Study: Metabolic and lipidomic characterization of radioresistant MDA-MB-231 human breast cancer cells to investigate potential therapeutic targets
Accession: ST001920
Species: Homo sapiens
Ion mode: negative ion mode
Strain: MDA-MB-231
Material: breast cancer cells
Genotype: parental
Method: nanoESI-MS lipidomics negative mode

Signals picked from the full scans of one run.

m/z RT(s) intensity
720.6 99 2.0e3
634.9 99 2.0e3
649.2 99 1.9e3
807.8 100 5.1e3
759.8 100 5.0e3
835.5 100 4.0e3
789.7 100 3.7e3
581.2 100 2.8e3
791.5 100 2.2e3
590.1 100 4.2e3
540.2 100 3.3e3
810.0 100 3.1e3
642.3 100 2.6e3
512.1 100 2.2e3
746.5 100 2.2e3
1012.6 100 2.1e3
792.4 100 2.1e3
538.2 100 4.7e3
785.2 100 3.9e3
775.6 100 2.4e3
626.1 100 2.3e3
749.6 100 2.2e3
889.8 100 1.9e3
557.1 100 4.3e3
567.1 100 4.2e3
861.6 100 3.4e3
591.2 100 3.0e3
600.2 100 2.7e3
1038.6 100 2.4e3
1063.8 100 2.0e3
619.1 100 2.0e3
639.0 100 2.0e3
594.9 100 4.5e3
808.9 100 3.4e3
607.4 100 3.4e3
549.1 100 3.1e3
809.5 100 2.7e3
812.3 100 2.4e3
596.4 100 4.3e3
718.6 100 3.8e3
